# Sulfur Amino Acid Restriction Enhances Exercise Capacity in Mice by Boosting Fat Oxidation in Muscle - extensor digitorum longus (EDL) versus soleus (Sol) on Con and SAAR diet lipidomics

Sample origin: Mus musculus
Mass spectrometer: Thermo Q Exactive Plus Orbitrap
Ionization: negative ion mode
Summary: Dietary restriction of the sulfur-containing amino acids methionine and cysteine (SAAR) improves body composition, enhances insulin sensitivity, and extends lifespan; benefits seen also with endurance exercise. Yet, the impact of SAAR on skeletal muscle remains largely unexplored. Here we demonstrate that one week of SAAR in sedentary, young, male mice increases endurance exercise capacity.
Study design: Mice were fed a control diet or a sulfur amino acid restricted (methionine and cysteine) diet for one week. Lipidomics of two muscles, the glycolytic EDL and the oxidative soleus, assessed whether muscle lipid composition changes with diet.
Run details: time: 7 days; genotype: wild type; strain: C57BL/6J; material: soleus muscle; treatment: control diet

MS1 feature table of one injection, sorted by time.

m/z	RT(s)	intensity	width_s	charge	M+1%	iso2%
255.087	944	1.5e5	10	-	-	-
731.607	944	1.4e5	13	-	-	-
271.192	944	1.2e5	10	-	-	-
844.596	945	8.7e5	19	-	-	-
626.573	945	8.7e5	8	1	39	-
629.549	945	5.9e5	7	1	43	-
663.522	945	4.4e5	11	1	39	-
602.529	945	4.1e5	14	-	-	-
664.965	945	2.3e5	51	1	55	-
797.648	946	7.6e5	11	-	-	-
745.609	946	6.1e5	32	-	-	-
958.629	948	7.4e5	8	1	68	24
912.638	948	3.6e5	10	1	56	-
223.028	948	2.2e5	15	-	-	-
758.571	948	2.0e5	11	-	-	-
831.557	948	2.0e5	74	-	-	-
661.651	948	1.6e5	33	-	-	-
930.693	948	1.5e5	7	-	-	-
670.600	948	1.4e5	7	-	-	-
663.969	948	1.2e5	106	-	-	-
920.683	948	1.0e5	7	-	-	-
725.619	949	7.6e5	15	-	-	-
645.619	949	1.8e5	8	-	-	-
223.134	949	1.0e5	17	-	-	-
741.320	950	8.8e5	11	1	38	-
813.599	950	3.9e5	29	1	52	-
797.600	950	3.0e5	10	-	-	-
553.447	950	1.9e5	10	-	-	-
938.658	950	1.8e5	8	-	-	-
597.583	950	1.7e5	38	-	-	-
538.492	950	1.2e5	32	-	-	-
757.646	950	1.1e5	12	-	-	-
916.672	950	9.8e4	7	-	-	-
723.537	952	7.2e5	11	1	55	-
714.302	952	3.7e5	11	1	38	33
563.553	952	3.2e5	10	-	-	-
745.706	952	3.0e5	14	1	61	-
702.497	952	2.5e5	11	1	40	-
609.559	952	2.3e5	10	-	-	-
676.588	952	1.9e5	10	-	-	-
857.595	952	1.7e5	28	-	-	-
803.749	952	1.5e5	24	-	-	-
903.659	952	1.5e5	8	-	-	-
960.723	952	1.1e5	15	-	-	-
834.331	952	1.0e5	7	-	-	-
973.699	952	9.5e4	14	-	-	-
638.573	953	7.1e5	10	1	48	-
641.548	953	3.6e5	10	1	45	-
754.547	953	3.3e5	26	1	59	-
675.479	953	2.8e5	10	1	52	-
614.529	953	1.9e5	15	-	-	-
718.316	953	1.6e5	36	-	-	-
505.499	953	1.3e5	8	-	-	-
713.622	953	1.3e5	10	-	-	-
902.524	953	1.3e5	7	-	-	-
830.670	953	1.2e5	11	-	-	-
731.692	953	1.0e5	10	-	-	-
966.686	955	4.5e5	14	1	53	-
825.604	955	4.2e5	7	1	47	-
650.989	955	2.8e5	8	-	-	-
828.485	955	1.4e5	8	-	-	-
580.396	955	1.3e5	18	-	-	-
684.600	955	1.1e5	12	-	-	-
694.532	956	6.5e5	11	-	-	-
697.505	956	5.3e5	12	-	-	-
671.483	956	4.9e5	10	-	-	-
637.505	956	4.6e5	11	1	38	-
975.714	956	3.3e5	33	-	-	-
892.565	956	2.7e5	10	-	-	-
847.738	956	2.2e5	10	1	64	-
813.539	956	1.8e5	10	-	-	-
652.039	956	1.8e5	8	-	-	-
880.688	956	1.6e5	7	-	-	-
746.511	956	1.4e5	10	-	-	-
710.315	956	1.3e5	39	-	-	-
809.611	956	1.3e5	10	-	-	-
673.651	956	1.1e5	10	-	-	-
868.607	956	9.4e4	8	-	-	-
786.518	957	3.7e5	11	1	45	52
769.621	957	2.6e5	8	1	46	-
985.735	957	2.4e5	22	1	79	-
875.768	957	1.6e5	15	1	66	-
670.487	957	1.5e5	6	-	-	-
613.505	957	1.2e5	10	-	-	-
956.659	959	3.7e5	8	1	49	-
537.489	959	3.1e5	40	-	-	-
929.696	959	3.0e5	8	-	-	-
951.715	959	2.4e5	11	1	65	-
538.520	959	1.9e5	8	-	-	-
738.662	959	1.9e5	7	-	-	-
719.691	959	1.6e5	11	-	-	-
648.557	959	1.4e5	7	-	-	-
931.690	959	1.4e5	19	-	-	-
749.500	959	1.3e5	11	-	-	-
906.664	959	1.2e5	7	-	-	-
207.139	959	1.0e5	17	-	-	-
746.571	960	4.0e5	8	1	47	-
897.709	960	2.9e5	10	-	-	-
850.611	960	2.3e5	10	1	70	-
862.595	960	1.9e5	31	-	-	-
